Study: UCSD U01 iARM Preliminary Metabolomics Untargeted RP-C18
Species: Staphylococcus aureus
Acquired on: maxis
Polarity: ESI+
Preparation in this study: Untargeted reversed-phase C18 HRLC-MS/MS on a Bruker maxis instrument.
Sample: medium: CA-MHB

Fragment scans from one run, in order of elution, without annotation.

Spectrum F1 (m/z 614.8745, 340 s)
> 229.155 (100%)
> 183.148 (35%)
> 263.136 (33%)
> 223.157 (29%)
> 171.151 (29%)
> 201.124 (28%)
> 245.131 (27%)
> 195.110 (25%)
> 564.321 (25%)
> 204.137 (24%)
> 169.132 (23%)
> 251.152 (23%)
> 199.143 (21%)
> 479.242 (20%)
> 360.188 (20%)
> 244.128 (19%)
> 116.070 (18%)
> 286.172 (18%)
> 593.317 (18%)
> 215.139 (17%)
> 110.073 (16%)
> 467.285 (16%)

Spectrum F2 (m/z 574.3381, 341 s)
> 215.138 (100%)
> 229.154 (43%)
> 409.244 (31%)
> 308.194 (31%)
> 183.149 (28%)
> 296.193 (27%)
> 268.203 (23%)
> 294.186 (19%)
> 216.140 (19%)
> 217.134 (17%)
> 195.114 (17%)
> 230.115 (17%)
> 391.229 (17%)
> 287.178 (16%)
> 155.118 (15%)
> 110.074 (15%)
> 312.185 (15%)
> 86.098 (14%)
> 87.101 (13%)
> 211.145 (12%)
> 263.137 (12%)
> 197.126 (11%)

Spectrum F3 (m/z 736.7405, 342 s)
> 200.139 (100%)
> 344.180 (45%)
> 227.102 (33%)
> 228.134 (32%)
> 583.321 (28%)
> 638.349 (22%)
> 199.109 (21%)
> 342.180 (21%)
> 183.113 (21%)
> 474.744 (20%)
> 86.098 (16%)
> 201.143 (16%)
> 537.303 (16%)
> 455.264 (16%)
> 245.123 (15%)
> 475.244 (15%)
> 197.129 (15%)
> 217.133 (14%)
> 308.198 (14%)
> 296.195 (14%)
> 169.134 (14%)
> 229.118 (14%)

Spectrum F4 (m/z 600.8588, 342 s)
> 229.154 (100%)
> 155.081 (32%)
> 127.087 (32%)
> 217.132 (23%)
> 251.146 (22%)
> 230.156 (22%)
> 348.204 (21%)
> 383.228 (19%)
> 136.075 (17%)
> 183.149 (17%)
> 230.111 (16%)
> 120.082 (15%)
> 286.174 (15%)
> 337.222 (14%)
> 185.164 (14%)
> 245.126 (14%)
> 392.227 (14%)
> 211.144 (13%)
> 365.221 (13%)
> 169.134 (13%)
> 116.069 (12%)
> 223.151 (12%)

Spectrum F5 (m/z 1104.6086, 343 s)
> 344.181 (100%)
> 991.046 (49%)
> 990.543 (45%)
> 200.140 (36%)
> 991.546 (32%)
> 926.497 (31%)
> 345.184 (29%)
> 227.102 (26%)
> 1104.609 (25%)
> 583.323 (19%)
> 927.502 (19%)
> 228.134 (18%)
> 638.348 (16%)
> 308.194 (14%)
> 199.108 (13%)
> 948.478 (12%)
> 818.957 (11%)
> 325.187 (11%)
> 819.458 (10%)
> 472.240 (10%)
> 409.244 (9%)
> 992.049 (9%)

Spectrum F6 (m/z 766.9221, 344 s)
> 409.207 (100%)
> 344.180 (79%)
> 508.274 (71%)
> 381.212 (68%)
> 169.134 (63%)
> 583.323 (56%)
> 310.139 (50%)
> 584.323 (31%)
> 227.103 (30%)
> 410.210 (24%)
> 455.264 (24%)
> 199.107 (22%)
> 480.279 (21%)
> 342.180 (20%)
> 509.277 (20%)
> 427.268 (16%)
> 229.118 (15%)
> 607.340 (15%)
> 292.126 (15%)
> 197.128 (14%)
> 382.214 (14%)
> 345.182 (13%)

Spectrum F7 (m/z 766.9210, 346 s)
> 169.132 (100%)
> 310.138 (88%)
> 409.204 (80%)
> 344.180 (71%)
> 583.323 (70%)
> 227.104 (68%)
> 508.274 (65%)
> 120.082 (52%)
> 200.139 (48%)
> 381.214 (47%)
> 342.176 (40%)
> 197.127 (39%)
> 327.202 (38%)
> 217.133 (33%)
> 244.128 (32%)
> 215.140 (32%)
> 584.324 (32%)
> 455.259 (31%)
> 229.157 (28%)
> 230.113 (27%)
> 472.293 (26%)
> 311.137 (24%)

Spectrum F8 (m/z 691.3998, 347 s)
> 344.180 (100%)
> 183.149 (69%)
> 227.102 (68%)
> 583.321 (67%)
> 199.108 (57%)
> 342.180 (54%)
> 211.144 (54%)
> 245.124 (39%)
> 455.262 (32%)
> 345.181 (31%)
> 120.082 (30%)
> 217.133 (28%)
> 472.289 (28%)
> 195.113 (27%)
> 584.327 (25%)
> 367.210 (21%)
> 409.240 (20%)
> 638.346 (20%)
> 86.100 (19%)
> 229.118 (19%)
> 84.047 (19%)
> 197.127 (17%)

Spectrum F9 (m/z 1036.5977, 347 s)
> 344.181 (100%)
> 926.497 (27%)
> 583.322 (24%)
> 227.102 (22%)
> 345.182 (16%)
> 927.501 (14%)
> 342.182 (11%)
> 584.326 (10%)
> 247.128 (9%)
> 455.261 (9%)
> 229.118 (7%)
> 472.237 (7%)
> 199.109 (7%)
> 751.432 (7%)
> 455.213 (5%)
> 928.500 (5%)
> 454.229 (5%)
> 472.285 (5%)
> 650.375 (5%)
> 308.199 (4%)
> 326.175 (4%)
> 638.348 (4%)

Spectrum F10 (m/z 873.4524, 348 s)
> 527.282 (100%)
> 528.284 (29%)
> 347.179 (16%)
> 873.453 (16%)
> 226.117 (13%)
> 344.182 (12%)
> 172.115 (12%)
> 323.169 (10%)
> 430.228 (10%)
> 319.184 (9%)
> 227.103 (7%)
> 348.180 (6%)
> 653.360 (6%)
> 428.213 (6%)
> 529.288 (5%)
> 410.202 (5%)
> 195.112 (5%)
> 583.330 (4%)
> 340.160 (4%)
> 455.257 (4%)
> 638.345 (4%)
> 472.295 (4%)

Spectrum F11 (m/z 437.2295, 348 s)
> 172.115 (100%)
> 319.183 (31%)
> 347.182 (17%)
> 226.114 (16%)
> 212.139 (15%)
> 118.086 (12%)
> 126.050 (11%)
> 323.166 (11%)
> 159.114 (11%)
> 320.183 (10%)
> 187.103 (10%)
> 120.081 (9%)
> 229.135 (9%)
> 183.147 (9%)
> 188.146 (9%)
> 299.176 (8%)
> 195.113 (8%)
> 105.069 (8%)
> 295.138 (7%)
> 126.984 (7%)
> 173.117 (7%)
> 216.092 (7%)

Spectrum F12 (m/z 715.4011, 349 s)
> 229.153 (100%)
> 383.227 (36%)
> 155.083 (34%)
> 441.251 (27%)
> 245.125 (18%)
> 230.156 (18%)
> 183.150 (17%)
> 286.174 (16%)
> 171.149 (15%)
> 344.198 (15%)
> 442.245 (13%)
> 263.139 (13%)
> 604.313 (12%)
> 343.180 (12%)
> 226.155 (12%)
> 384.233 (11%)
> 127.086 (11%)
> 195.114 (10%)
> 310.212 (10%)
> 217.132 (10%)
> 342.181 (10%)
> 605.313 (10%)

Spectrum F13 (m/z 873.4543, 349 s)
> 527.281 (100%)
> 528.285 (45%)
> 428.215 (35%)
> 347.175 (25%)
> 344.181 (23%)
> 229.155 (21%)
> 455.261 (19%)
> 873.462 (18%)
> 172.118 (17%)
> 583.322 (17%)
> 323.174 (17%)
> 319.182 (16%)
> 169.134 (15%)
> 431.230 (14%)
> 245.125 (14%)
> 340.157 (13%)
> 226.115 (13%)
> 342.184 (13%)
> 529.290 (13%)
> 211.143 (13%)
> 332.169 (12%)
> 229.115 (12%)

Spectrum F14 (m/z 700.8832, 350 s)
> 229.154 (100%)
> 383.228 (67%)
> 155.081 (51%)
> 183.149 (29%)
> 211.143 (28%)
> 286.174 (27%)
> 245.124 (17%)
> 127.087 (17%)
> 399.198 (17%)
> 302.148 (15%)
> 384.228 (15%)
> 136.077 (15%)
> 217.135 (15%)
> 230.157 (14%)
> 310.213 (13%)
> 261.120 (12%)
> 311.217 (12%)
> 584.368 (11%)
> 233.127 (10%)
> 627.343 (10%)
> 120.082 (10%)
> 611.356 (10%)

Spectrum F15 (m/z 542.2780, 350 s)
> 136.076 (100%)
> 213.086 (74%)
> 183.149 (72%)
> 217.133 (71%)
> 337.222 (68%)
> 120.082 (55%)
> 155.083 (53%)
> 475.215 (42%)
> 284.162 (40%)
> 229.153 (40%)
> 245.127 (40%)
> 365.214 (37%)
> 312.154 (34%)
> 187.109 (31%)
> 466.229 (29%)
> 240.169 (27%)
> 261.125 (25%)
> 233.129 (25%)
> 447.220 (23%)
> 252.137 (22%)
> 116.072 (22%)
> 367.159 (20%)

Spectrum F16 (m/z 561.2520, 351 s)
> 303.205 (100%)
> 204.138 (70%)
> 229.155 (68%)
> 140.144 (54%)
> 441.213 (30%)
> 205.141 (27%)
> 561.250 (27%)
> 525.260 (26%)
> 394.192 (19%)
> 304.209 (18%)
> 331.200 (16%)
> 525.758 (16%)
> 441.716 (12%)
> 454.708 (11%)
> 498.721 (11%)
> 230.155 (10%)
> 526.256 (9%)
> 430.189 (9%)
> 476.224 (9%)
> 121.065 (8%)
> 245.122 (8%)
> 263.137 (8%)

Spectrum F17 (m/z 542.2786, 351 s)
> 136.076 (100%)
> 138.127 (95%)
> 155.082 (61%)
> 284.159 (50%)
> 213.088 (49%)
> 285.194 (46%)
> 183.148 (41%)
> 337.221 (40%)
> 217.134 (40%)
> 245.128 (30%)
> 187.107 (28%)
> 399.198 (27%)
> 229.153 (26%)
> 447.221 (25%)
> 475.218 (24%)
> 367.161 (24%)
> 312.150 (23%)
> 127.088 (22%)
> 167.082 (20%)
> 365.216 (20%)
> 120.081 (20%)
> 233.127 (18%)

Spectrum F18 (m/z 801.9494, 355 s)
> 360.191 (100%)
> 263.139 (37%)
> 361.192 (30%)
> 638.347 (13%)
> 229.150 (12%)
> 583.327 (9%)
> 391.231 (8%)
> 296.196 (7%)
> 409.239 (7%)
> 410.242 (7%)
> 211.141 (7%)
> 245.115 (7%)
> 249.159 (7%)
> 244.132 (7%)
> 199.076 (6%)
> 594.318 (6%)
> 216.136 (6%)
> 620.335 (6%)
> 169.130 (6%)
> 183.152 (6%)
> 195.115 (6%)
> 269.166 (6%)

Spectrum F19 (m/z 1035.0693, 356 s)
> 245.111 (100%)
> 583.322 (39%)
> 827.427 (38%)
> 584.329 (35%)
> 246.116 (28%)
> 1032.602 (21%)
> 828.437 (18%)
> 409.244 (17%)
> 638.351 (16%)
> 455.263 (15%)
> 926.497 (15%)
> 594.362 (14%)
> 308.194 (14%)
> 537.300 (14%)
> 181.092 (13%)
> 933.541 (12%)
> 395.259 (12%)
> 308.159 (12%)
> 410.245 (11%)
> 472.290 (11%)
> 391.229 (11%)
> 730.381 (11%)

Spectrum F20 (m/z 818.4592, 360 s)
> 344.179 (100%)
> 227.101 (67%)
> 199.107 (55%)
> 710.423 (55%)
> 244.129 (48%)
> 455.264 (47%)
> 229.159 (36%)
> 682.426 (31%)
> 310.213 (29%)
> 183.149 (29%)
> 211.141 (29%)
> 583.325 (27%)
> 611.357 (26%)
> 155.079 (24%)
> 711.425 (23%)
> 373.218 (22%)
> 345.180 (21%)
> 101.073 (21%)
> 584.330 (21%)
> 409.281 (21%)
> 229.118 (20%)
> 400.197 (20%)

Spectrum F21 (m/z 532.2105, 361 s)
> 199.075 (100%)
> 171.044 (52%)
> 200.077 (24%)
> 256.096 (23%)
> 300.072 (11%)
> 181.066 (11%)
> 229.156 (10%)
> 252.147 (10%)
> 257.097 (7%)
> 443.201 (6%)
> 223.148 (6%)
> 241.160 (6%)
> 341.248 (6%)
> 455.186 (5%)
> 415.132 (5%)
> 301.071 (5%)
> 127.089 (5%)
> 360.256 (5%)
> 169.071 (4%)
> 56.941 (4%)
> 191.230 (4%)
> 172.114 (4%)

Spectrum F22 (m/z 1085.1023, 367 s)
> 344.180 (100%)
> 583.324 (57%)
> 227.102 (44%)
> 1032.610 (40%)
> 308.195 (37%)
> 409.244 (36%)
> 584.327 (32%)
> 638.342 (28%)
> 410.240 (27%)
> 309.198 (25%)
> 933.532 (24%)
> 926.505 (24%)
> 455.260 (24%)
> 848.447 (23%)
> 326.178 (22%)
> 326.229 (21%)
> 1033.612 (20%)
> 496.311 (20%)
> 927.505 (20%)
> 247.129 (19%)
> 885.990 (18%)
> 1083.543 (17%)

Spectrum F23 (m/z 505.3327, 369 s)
> 505.332 (100%)
> 154.155 (11%)
> 270.126 (5%)
> 190.851 (5%)
> 229.152 (5%)
> 303.163 (4%)
> 253.234 (4%)
> 103.890 (4%)
> 408.197 (4%)
> 211.146 (4%)
> 130.051 (4%)
> 110.072 (4%)
> 433.300 (4%)
> 337.977 (4%)
> 378.170 (4%)
> 459.211 (4%)
> 171.042 (4%)
> 401.198 (4%)
> 438.446 (4%)
> 304.022 (4%)
> 128.951 (4%)
> 174.018 (3%)

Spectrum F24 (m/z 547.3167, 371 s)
> 245.114 (100%)
> 455.262 (56%)
> 140.143 (49%)
> 239.214 (44%)
> 342.181 (44%)
> 195.113 (36%)
> 427.266 (36%)
> 86.099 (31%)
> 217.136 (27%)
> 120.083 (25%)
> 218.134 (25%)
> 456.267 (24%)
> 314.190 (23%)
> 267.205 (23%)
> 225.122 (18%)
> 181.100 (17%)
> 126.056 (16%)
> 428.277 (16%)
> 473.284 (16%)
> 246.118 (15%)
> 233.162 (15%)
> 240.217 (15%)

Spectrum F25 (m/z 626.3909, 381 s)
> 623.031 (100%)
> 624.035 (48%)
> 541.008 (27%)
> 140.146 (17%)
> 360.189 (15%)
> 263.141 (9%)
> 477.991 (8%)
> 622.039 (7%)
> 353.957 (7%)
> 333.955 (6%)
> 415.976 (6%)
> 416.977 (6%)
> 361.193 (6%)
> 391.968 (6%)
> 239.216 (5%)
> 435.969 (5%)
> 542.004 (5%)
> 229.149 (5%)
> 540.000 (5%)
> 167.121 (5%)
> 414.974 (5%)
> 413.970 (4%)

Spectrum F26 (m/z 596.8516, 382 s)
> 227.101 (100%)
> 342.179 (83%)
> 344.179 (74%)
> 455.265 (66%)
> 199.108 (64%)
> 267.207 (63%)
> 239.209 (59%)
> 583.320 (58%)
> 120.082 (54%)
> 140.144 (51%)
> 427.265 (42%)
> 229.117 (40%)
> 233.164 (31%)
> 343.186 (23%)
> 195.113 (22%)
> 473.292 (17%)
> 200.114 (17%)
> 183.113 (16%)
> 229.152 (16%)
> 246.136 (16%)
> 345.182 (16%)
> 314.185 (16%)

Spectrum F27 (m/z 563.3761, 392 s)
> 563.373 (100%)
> 227.095 (18%)
> 217.131 (11%)
> 142.075 (8%)
> 201.111 (8%)
> 209.096 (8%)
> 216.163 (8%)
> 151.125 (8%)
> 157.200 (8%)
> 212.134 (8%)
> 302.004 (8%)
> 134.975 (7%)
> 174.960 (7%)
> 483.412 (7%)
> 120.080 (7%)
> 427.272 (7%)
> 245.139 (7%)
> 526.222 (7%)
> 175.034 (7%)
> 160.112 (7%)
> 413.382 (7%)
> 102.057 (7%)

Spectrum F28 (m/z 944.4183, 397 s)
> 229.154 (100%)
> 199.076 (80%)
> 530.296 (48%)
> 256.098 (32%)
> 473.274 (28%)
> 274.153 (26%)
> 531.298 (21%)
> 200.079 (20%)
> 155.082 (19%)
> 529.243 (19%)
> 217.135 (16%)
> 530.246 (15%)
> 557.240 (15%)
> 230.158 (14%)
> 410.171 (13%)
> 302.148 (9%)
> 415.131 (8%)
> 376.223 (8%)
> 313.118 (7%)
> 558.239 (7%)
> 160.044 (7%)
> 474.279 (7%)

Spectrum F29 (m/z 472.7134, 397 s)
> 171.044 (100%)
> 199.075 (84%)
> 229.154 (41%)
> 200.079 (18%)
> 172.048 (15%)
> 160.045 (14%)
> 256.097 (13%)
> 181.066 (13%)
> 212.100 (13%)
> 217.132 (10%)
> 217.063 (8%)
> 230.160 (8%)
> 143.052 (7%)
> 155.085 (7%)
> 300.072 (7%)
> 376.243 (7%)
> 115.052 (7%)
> 257.057 (7%)
> 114.038 (7%)
> 255.120 (6%)
> 218.069 (6%)
> 309.149 (6%)

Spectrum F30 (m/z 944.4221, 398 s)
> 229.154 (100%)
> 199.076 (64%)
> 530.296 (43%)
> 256.096 (31%)
> 274.153 (20%)
> 557.235 (17%)
> 473.274 (15%)
> 529.243 (13%)
> 217.132 (13%)
> 531.303 (11%)
> 230.157 (11%)
> 313.115 (10%)
> 415.131 (9%)
> 382.174 (9%)
> 302.149 (9%)
> 410.172 (8%)
> 200.077 (7%)
> 155.082 (7%)
> 127.087 (7%)
> 474.278 (6%)
> 558.240 (6%)
> 530.251 (6%)
